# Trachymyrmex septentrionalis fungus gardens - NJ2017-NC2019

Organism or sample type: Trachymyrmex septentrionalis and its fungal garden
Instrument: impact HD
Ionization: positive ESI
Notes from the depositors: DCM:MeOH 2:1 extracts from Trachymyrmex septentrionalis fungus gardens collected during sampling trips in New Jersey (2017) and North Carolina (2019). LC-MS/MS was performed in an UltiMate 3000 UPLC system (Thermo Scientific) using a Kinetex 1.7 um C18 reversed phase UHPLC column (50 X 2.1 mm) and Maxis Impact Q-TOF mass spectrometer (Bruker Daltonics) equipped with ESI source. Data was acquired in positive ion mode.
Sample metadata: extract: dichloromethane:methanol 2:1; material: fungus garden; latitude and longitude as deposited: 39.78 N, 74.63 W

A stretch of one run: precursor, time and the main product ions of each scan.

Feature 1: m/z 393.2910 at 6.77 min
95.0564:6
97.0744:3
105.0408:3
109.0757:8
121.0023:4
131.0595:4
133.0772:3
135.0934:7
145.0786:11
147.0932:9
149.0007:100
150.0038:7
159.0943:7
163.1257:3
185.1171:3
199.1276:4
391.2938:10
393.2888:45

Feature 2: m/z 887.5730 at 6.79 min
459.2151:3
473.2295:6
487.2460:3
515.2413:26
516.2466:11
547.2695:6
548.2699:2
575.2637:88
576.2670:35
577.2700:7
593.2723:2
609.2697:5
825.5331:3
827.5461:3
869.5607:7
870.5623:4
885.5570:100
887.5698:68

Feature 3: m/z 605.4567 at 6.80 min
121.0741:24
133.0769:24
147.0937:21
149.1098:42
175.1289:23
187.1275:24
201.1450:21
237.2057:23
269.2149:23
296.3206:25
313.2072:48
477.3697:34
559.4486:100
560.4555:67
561.4633:32
602.4584:21
603.4338:33
605.4568:50

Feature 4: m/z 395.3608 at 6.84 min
81.0386:28
95.0562:26
105.0419:37
107.0580:27
109.0735:25
131.0610:38
133.0770:50
135.0929:22
145.0779:100
147.0936:66
149.1099:23
157.0796:27
159.0956:92
161.1103:23
173.1122:36
199.1309:22
213.1472:23
395.3602:80

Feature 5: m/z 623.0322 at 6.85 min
289.9306:6
331.9445:11
351.9514:7
353.9470:4
393.9645:17
413.9707:10
415.9661:12
455.9833:19
457.9787:5
475.9902:19
477.9847:32
478.9837:4
540.0038:90
541.0057:9
558.0146:29
623.0320:100

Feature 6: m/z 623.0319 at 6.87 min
287.9356:4
289.9310:5
290.9156:4
291.9281:4
331.9447:9
351.9517:7
393.9639:20
395.9593:4
413.9707:9
415.9658:10
455.9823:16
457.9789:5
475.9898:18
477.9844:33
540.0042:84
541.0086:8
558.0159:25
623.0321:100

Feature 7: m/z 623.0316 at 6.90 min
289.9315:6
329.9475:4
331.9450:8
333.9409:4
351.9527:6
393.9636:19
413.9706:12
415.9660:11
455.9835:15
457.9793:5
475.9893:19
477.9854:33
540.0045:85
541.0064:9
558.0157:24
559.0193:4
623.0313:100

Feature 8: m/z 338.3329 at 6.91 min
70.0342:6
81.0384:10
83.0542:9
95.0546:7
97.0719:12
100.0474:10
102.0626:7
107.0573:14
114.0652:12
121.0741:9
125.0688:6
135.0928:10
149.1070:11
163.1256:6
256.2492:19
284.2820:100
321.3007:7
338.3310:8

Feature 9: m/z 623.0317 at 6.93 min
289.9313:5
331.9442:11
333.9386:4
351.9491:6
353.9467:4
393.9636:18
413.9706:12
415.9655:11
455.9837:16
457.9778:5
475.9904:18
477.9851:33
540.0038:82
541.0064:9
558.0146:27
623.0316:100

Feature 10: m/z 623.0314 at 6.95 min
287.9360:4
289.9314:6
290.9159:4
331.9442:11
333.9399:4
351.9532:7
353.9476:5
393.9640:20
413.9716:12
415.9680:12
455.9831:15
457.9800:6
475.9896:18
477.9845:35
540.0043:90
541.0056:9
558.0145:29
623.0318:100

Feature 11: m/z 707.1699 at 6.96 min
149.1089:6
223.0479:11
225.0311:7
284.9974:7
297.2135:6
299.0517:8
301.0463:7
325.2063:7
355.0595:20
356.0571:13
357.0602:18
361.0191:13
373.0875:6
431.0789:7
665.4746:6
704.4941:8
705.4947:10
707.1697:100

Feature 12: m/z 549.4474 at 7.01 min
111.0880:1
145.0760:1
181.0655:1
296.3135:1
408.3763:1
485.4000:1
546.3640:1
546.4323:2
547.3535:2
547.4233:3
547.4526:4
547.5142:3
549.4466:100

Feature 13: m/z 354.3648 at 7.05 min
135.0951:1
158.1309:2
284.2827:40
285.2864:9
286.2874:2
354.3641:100

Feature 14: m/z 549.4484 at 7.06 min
95.0555:4
133.0769:3
170.0955:3
249.0957:3
291.1387:2
292.2139:3
293.1971:3
295.2186:2
296.3213:8
474.4234:2
546.4205:7
547.3310:6
547.4316:25
547.5179:4
549.4478:100

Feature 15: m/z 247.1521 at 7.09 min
83.0293:3
107.0323:8
124.0615:100
125.0649:7
148.0641:24
165.0923:13

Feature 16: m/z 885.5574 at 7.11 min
473.2304:3
487.2443:2
515.2425:12
516.2462:4
547.2684:4
548.2679:2
575.2645:43
576.2674:14
577.2711:2
593.2699:3
608.2589:2
609.2688:6
825.5345:2
826.5388:2
827.5508:3
869.5640:3
870.5635:2
885.5573:100

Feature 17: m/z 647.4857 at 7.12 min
105.0418:3
107.0582:4
177.0364:6
184.0546:3
313.2692:3
316.2186:3
319.1363:2
335.2092:15
336.2136:4
391.2437:6
519.3644:3
537.3754:4
644.4476:4
644.4930:5
645.3842:5
645.4657:20
645.5833:3
647.4872:100

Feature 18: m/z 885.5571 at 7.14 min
459.2150:2
473.2292:2
515.2417:11
516.2456:4
547.2673:4
548.2718:2
575.2648:34
576.2679:11
577.2725:2
593.2764:3
607.2531:3
608.2585:2
609.2719:5
825.5382:3
826.5402:2
827.5493:3
869.5618:3
885.5576:100

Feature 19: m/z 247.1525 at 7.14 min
83.0293:3
107.0322:8
124.0617:100
125.0636:4
148.0634:21
165.0931:11

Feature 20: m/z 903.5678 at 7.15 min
492.2481:9
515.2448:16
520.2456:22
547.2661:23
548.2763:12
575.2646:100
576.2661:34
593.2764:12
605.2411:30
606.2545:14
606.2824:19
607.2539:9
623.2556:20
661.3043:75
662.3046:34
885.5555:11
886.5596:13
903.5669:93

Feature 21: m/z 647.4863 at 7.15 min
107.0547:2
121.0732:2
177.0376:2
187.1354:2
253.1294:2
313.2626:3
335.2119:9
336.2142:3
391.2397:13
392.2433:3
515.3283:3
519.3586:2
644.4579:5
644.4968:4
645.3693:2
645.4698:16
645.5535:6
647.4861:100

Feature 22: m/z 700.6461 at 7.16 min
264.2586:45
265.2424:25
282.2676:100
283.2663:15
299.0531:12
300.2795:29
355.0609:19
359.0154:10
646.6179:16
664.6228:29
665.6281:12
680.6321:10
681.6381:11
682.6385:48
683.6381:32
684.6406:10
697.5120:11
700.6566:11

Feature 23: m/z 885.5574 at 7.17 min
459.2116:2
473.2320:2
515.2419:8
516.2460:4
547.2650:3
575.2642:28
576.2676:10
577.2715:2
593.2754:2
607.2529:3
609.2675:4
610.2758:2
825.5358:3
827.5499:3
828.5510:2
869.5615:3
870.5668:1
885.5565:100

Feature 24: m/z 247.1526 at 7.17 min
83.0293:4
107.0329:10
124.0614:100
125.0621:5
148.0637:26
149.0700:6
165.0925:12

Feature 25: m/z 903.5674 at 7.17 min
492.2475:9
515.2401:9
520.2448:20
547.2674:21
548.2773:14
575.2636:62
576.2651:31
593.2688:9
605.2371:25
606.2790:24
623.2508:24
624.2523:10
625.2625:11
661.3035:58
662.3082:28
886.5619:15
901.6008:15
903.5660:100

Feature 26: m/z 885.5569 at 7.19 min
473.2324:2
515.2411:6
516.2475:2
547.2356:3
547.2662:3
575.2653:23
576.2686:7
577.2699:1
593.2745:3
607.2559:4
608.2601:3
609.2700:5
610.2714:2
825.5334:4
827.5489:3
828.5561:2
869.5625:2
885.5568:100

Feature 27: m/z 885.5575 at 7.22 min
515.2415:5
516.2444:2
547.2328:3
547.2661:4
575.2624:18
576.2685:6
591.2604:2
592.2620:2
593.2775:2
607.2564:5
608.2621:2
609.2671:4
610.2738:1
825.5319:3
826.5421:2
827.5468:3
828.5557:2
885.5562:100

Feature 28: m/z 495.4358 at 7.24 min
81.0399:4
93.0409:5
95.0562:5
109.0738:6
139.1252:3
434.4617:4
492.3962:4
493.1816:4
493.2202:4
493.2744:5
493.3623:5
493.4138:5
495.4352:100

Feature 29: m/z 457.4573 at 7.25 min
67.0205:13
81.0384:28
83.0544:15
95.0564:100
96.0602:8
97.0722:16
109.0739:56
110.0787:5
113.0695:10
123.0914:30
137.1093:16
151.1262:5
165.1404:4
319.3253:5
403.4214:20
404.4295:8
411.3557:5
421.4339:4

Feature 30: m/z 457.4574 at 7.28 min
67.0207:8
69.0363:5
79.0226:6
81.0386:33
83.0547:9
93.0405:4
95.0563:100
96.0606:8
97.0721:16
109.0737:52
111.0901:11
113.0692:13
123.0909:31
137.1084:14
151.1254:8
403.4254:26
404.4276:8
421.4354:8

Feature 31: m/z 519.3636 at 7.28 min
109.0748:2
123.0907:2
163.1290:2
169.0272:35
373.3037:1
375.2074:2
380.4161:1
445.3889:1
451.2979:15
452.3016:3
459.3420:14
460.3455:2
516.5092:3
517.3220:3
517.3904:3
517.4466:5
519.3619:100

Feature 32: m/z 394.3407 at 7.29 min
95.0578:1
123.0890:1
133.0782:1
134.0719:14
135.0794:1
135.0904:1
145.0780:2
147.0932:1
149.1107:1
157.0832:1
159.0966:2
268.1672:2
322.2460:3
323.2481:4
324.2559:1
352.3869:1
391.1969:1
394.3404:100

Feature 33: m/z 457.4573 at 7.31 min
67.0215:9
81.0384:35
83.0547:16
93.0390:6
95.0563:100
96.0595:6
97.0714:20
109.0740:56
111.0902:16
113.0686:16
123.0918:26
137.1089:14
151.1257:17
165.1421:6
403.4230:25
404.4289:7
421.4347:9
454.4366:5

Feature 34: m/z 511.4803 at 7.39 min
81.0380:24
93.0397:18
95.0567:35
107.0583:22
109.0738:24
121.0753:72
123.0903:24
135.0925:90
136.0967:15
149.1102:38
163.1279:18
256.2514:19
283.2519:33
415.4252:100
416.4294:27
433.4362:41
458.4272:20
476.4452:20

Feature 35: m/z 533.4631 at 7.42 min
93.0420:2
95.0552:1
169.0270:2
191.0857:4
260.2307:2
282.2638:2
490.4641:4
530.4437:2
531.2795:2
531.3596:6
531.3954:5
531.4449:13
533.4621:100

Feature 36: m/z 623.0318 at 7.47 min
289.9310:5
290.9160:5
331.9438:7
351.9522:8
393.9643:19
395.9610:5
413.9706:15
415.9673:12
455.9828:17
475.9895:19
477.9844:34
478.9775:4
540.0037:81
541.0073:9
558.0152:27
620.7093:4
621.4512:8
623.0312:100

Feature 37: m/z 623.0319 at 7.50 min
125.9663:4
289.9325:6
331.9442:9
351.9507:8
353.9456:5
393.9634:20
413.9698:10
415.9673:12
455.9826:19
457.9796:6
475.9908:21
477.9863:33
540.0033:92
541.0072:9
558.0156:29
620.7086:4
621.4497:4
623.0309:100

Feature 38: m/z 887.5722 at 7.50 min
515.2401:3
531.2380:3
547.2328:29
548.2379:9
549.2442:4
575.2650:43
576.2662:18
591.2554:4
592.2646:5
593.2749:8
606.2480:10
607.2529:37
608.2589:18
609.2671:10
610.2752:4
827.5496:8
885.5568:77
887.5710:100

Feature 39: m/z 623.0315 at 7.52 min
125.9664:4
289.9317:4
291.9265:4
331.9440:9
351.9513:5
393.9640:15
395.9597:4
413.9712:11
415.9691:10
455.9828:16
457.9815:4
475.9899:15
477.9854:35
540.0037:85
541.0076:10
558.0155:25
620.7076:5
623.0312:100

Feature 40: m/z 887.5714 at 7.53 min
515.2447:5
547.2374:32
548.2396:14
549.2427:4
575.2656:43
576.2664:17
591.2618:5
593.2750:9
606.2453:15
607.2540:47
608.2574:20
609.2680:11
610.2672:4
825.5375:5
827.5469:8
828.5552:3
885.5573:76
887.5708:100

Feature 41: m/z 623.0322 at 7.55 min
289.9309:8
291.9273:6
331.9441:13
333.9396:5
351.9526:9
373.9548:5
393.9637:27
413.9717:13
415.9652:13
455.9827:21
457.9781:7
475.9905:22
477.9849:37
540.0036:94
541.0062:8
558.0155:31
620.7084:6
623.0321:100

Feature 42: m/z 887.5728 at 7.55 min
515.2386:4
531.2316:3
547.2344:39
548.2383:11
575.2640:38
576.2693:15
579.2626:4
591.2633:4
592.2650:4
593.2773:10
606.2468:11
607.2560:44
608.2573:18
609.2685:10
827.5514:7
828.5576:4
885.5581:72
887.5717:100

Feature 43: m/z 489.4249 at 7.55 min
121.0383:1
487.3329:2
487.4088:50
489.4252:100

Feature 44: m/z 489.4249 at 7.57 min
487.4084:47
489.4238:100

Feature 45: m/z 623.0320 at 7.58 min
289.9308:5
291.9290:5
329.9477:4
331.9443:9
351.9530:6
353.9468:5
393.9641:17
413.9698:13
415.9645:8
455.9827:16
457.9803:4
475.9895:19
477.9846:36
540.0040:86
541.0049:11
558.0149:29
620.7054:5
623.0320:100

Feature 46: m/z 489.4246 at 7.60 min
487.4090:51
489.4241:100

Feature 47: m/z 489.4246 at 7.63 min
487.4085:73
489.4236:100

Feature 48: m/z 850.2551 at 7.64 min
149.0227:8
223.0480:25
281.0406:8
284.9979:20
297.0708:8
299.0497:37
341.0081:10
355.0612:100
356.0617:41
357.0580:25
359.0204:40
360.0202:10
371.0946:30
372.0927:9
373.0912:9
429.0848:27
430.0852:11
445.1143:14

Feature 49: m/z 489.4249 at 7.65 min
487.3181:1
487.4088:55
489.4242:100

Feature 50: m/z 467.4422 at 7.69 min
83.0555:62
91.0247:47
109.0738:83
125.0709:44
133.0778:69
147.0944:48
149.1100:100
408.4433:43
413.4117:52
424.4445:88
464.4116:76
464.4760:43
465.2360:64
465.2690:62
465.4127:66
465.4908:49

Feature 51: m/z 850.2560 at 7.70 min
223.0474:24
281.0384:10
284.9958:12
297.0695:15
299.0511:30
355.0616:100
356.0630:50
357.0575:12
359.0224:46
360.0195:20
371.0925:40
372.0921:11
373.0850:10
429.0845:17
430.0843:13
445.1135:13
847.5925:11
848.6028:11

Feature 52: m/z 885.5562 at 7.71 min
515.2413:4
547.2330:31
548.2361:12
549.2407:5
575.2626:34
576.2689:16
577.2660:3
579.2574:4
591.2557:4
592.2696:3
593.2745:4
606.2453:8
607.2556:52
608.2578:22
609.2697:10
610.2720:4
825.5316:7
885.5590:100

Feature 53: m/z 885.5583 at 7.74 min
515.2437:4
547.2332:52
548.2391:19
575.2663:30
576.2667:12
579.2589:5
591.2615:5
593.2690:5
606.2471:13
607.2560:58
608.2591:27
609.2654:15
610.2681:4
825.5350:8
826.5357:5
827.5516:5
857.5580:4
885.5569:100

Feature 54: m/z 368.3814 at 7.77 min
88.0453:7
102.0623:12
116.0821:3
197.0575:4
284.2862:5
285.2827:3
368.3810:100

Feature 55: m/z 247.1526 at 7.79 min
83.0283:5
107.0326:3
124.0615:100
125.0613:3
148.0632:24
149.0658:5
165.0926:12
189.0904:4

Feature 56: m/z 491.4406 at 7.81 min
70.0323:5
237.0947:3
488.4296:8
489.2356:5
489.2747:3
489.3304:4
489.4244:100
491.4367:85

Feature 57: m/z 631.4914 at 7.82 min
299.0449:2
313.2650:3
319.2146:11
320.2159:2
321.2270:2
355.0622:2
375.2422:6
474.3103:8
475.3095:3
492.4479:2
530.3707:6
586.4345:3
628.5438:2
629.3720:76
629.4611:4
629.5032:5
629.5394:5
631.4913:100

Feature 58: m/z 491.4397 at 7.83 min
70.0340:3
81.0378:4
95.0589:4
97.0743:3
112.0609:3
163.0157:4
207.0833:4
323.1334:4
449.3780:4
488.3709:4
488.4226:5
489.1969:4
489.2820:5
489.3454:6
489.3705:7
489.4222:100
491.4397:83

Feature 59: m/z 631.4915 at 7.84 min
225.0286:3
313.2626:3
319.2125:20
320.2180:7
375.2437:6
419.2620:3
474.3119:9
475.3110:5
491.4414:4
492.4438:3
530.3719:11
586.4330:7
587.4406:4
628.4833:3
628.5286:3
629.3737:48
629.5191:8
631.4916:100

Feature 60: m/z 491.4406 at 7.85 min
107.0587:5
447.3554:5
488.3836:8
488.4448:9
489.2393:8
489.4219:100
491.4400:72

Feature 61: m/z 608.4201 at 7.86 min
109.0751:2
123.0915:2
193.1037:2
282.3046:1
296.3221:3
297.3219:2
313.2612:2
352.3860:3
411.3493:2
491.4326:1
495.2561:2
590.6619:1
591.5015:1
605.4676:6
606.4703:6
606.5675:3
606.7061:1
608.4196:100

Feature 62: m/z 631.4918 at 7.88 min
223.0450:9
284.9947:5
299.0492:6
319.2137:27
375.2410:7
418.2437:15
474.3117:79
475.3120:12
530.3755:49
531.3792:17
586.4379:44
587.4403:11
628.5231:7
629.3679:9
629.4078:6
629.5166:18
629.5444:21
631.4883:100

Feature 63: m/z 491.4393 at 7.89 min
123.0540:10
123.0906:6
488.2794:5
488.3171:5
488.4431:13
489.2645:5
489.4214:88
491.4392:100

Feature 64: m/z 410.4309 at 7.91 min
81.0397:2
95.0561:3
97.0728:2
107.0230:1
119.0615:1
121.0754:1
123.0156:2
149.1081:2
158.1332:3
161.0737:4
162.0825:1
175.0910:4
275.2645:2
340.3471:15
341.3521:4
393.3452:1
408.2353:1
410.4290:100

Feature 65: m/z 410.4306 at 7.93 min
135.0899:1
149.0735:1
157.0816:1
158.1337:2
159.0970:1
161.0748:2
163.0892:1
163.1285:1
172.1487:1
175.0916:1
177.1435:2
186.1694:1
237.0973:1
253.1805:1
275.2604:1
340.3481:17
341.3520:6
410.4292:100

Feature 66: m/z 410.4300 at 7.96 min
95.0565:2
97.0374:2
102.0637:1
109.0375:1
123.0151:2
137.1107:1
147.0951:1
157.0798:2
163.0892:2
175.0922:1
179.0496:2
200.1878:2
237.0910:1
340.3479:19
408.3539:1
410.4297:100

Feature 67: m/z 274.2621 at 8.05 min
70.0323:4
88.0451:8
100.0478:5
102.0628:5
212.2210:6
230.1243:4
254.2327:18
256.2499:15
272.1303:5
274.2613:100

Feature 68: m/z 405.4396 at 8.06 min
69.0376:37
71.0525:21
83.0546:77
84.0579:5
85.0697:14
95.0573:7
97.0729:100
98.0749:11
109.0709:7
111.0898:45
112.0939:8
125.1101:9
403.2295:4
403.3109:5

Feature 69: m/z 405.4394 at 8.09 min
69.0373:25
71.0520:11
83.0542:49
85.0703:20
97.0723:100
98.0762:8
111.0889:40
125.1068:7
363.1637:4
402.3949:4
403.2032:6
403.3058:13
403.4076:10

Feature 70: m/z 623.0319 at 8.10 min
269.9247:6
329.9480:5
331.9419:8
351.9508:9
393.9631:21
395.9591:6
413.9728:13
415.9647:12
455.9814:16
457.9796:7
475.9908:21
477.9843:29
540.0045:84
541.0063:10
558.0143:26
620.7094:10
621.4803:4
623.0321:100

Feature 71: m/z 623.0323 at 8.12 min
289.9345:5
290.9154:6
311.9363:4
329.9458:7
331.9441:12
351.9499:7
393.9634:21
413.9699:16
415.9674:13
455.9830:18
475.9915:22
476.9916:4
477.9862:35
540.0039:90
541.0047:12
558.0157:30
620.7075:11
623.0333:100

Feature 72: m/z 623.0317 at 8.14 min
289.9289:10
290.9158:6
291.9279:8
331.9424:14
351.9529:11
353.9464:6
393.9628:22
413.9704:13
415.9677:15
455.9840:18
457.9770:6
475.9901:20
477.9855:39
540.0040:93
541.0103:14
558.0153:30
620.7033:16
623.0326:100

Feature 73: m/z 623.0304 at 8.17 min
269.9235:5
289.9313:7
291.9251:5
331.9467:12
351.9501:10
393.9632:27
413.9708:17
415.9669:12
455.9823:20
457.9795:7
475.9905:22
477.9865:41
478.9816:6
540.0042:100
541.0056:8
558.0147:28
620.7068:12
623.0307:95

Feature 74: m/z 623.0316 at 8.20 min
269.9241:6
289.9310:5
331.9430:16
351.9503:10
352.9388:5
353.9491:7
393.9636:19
413.9708:16
415.9707:16
455.9825:20
457.9788:6
475.9890:21
477.9862:44
540.0041:99
541.0078:10
558.0168:30
620.7067:14
623.0317:100
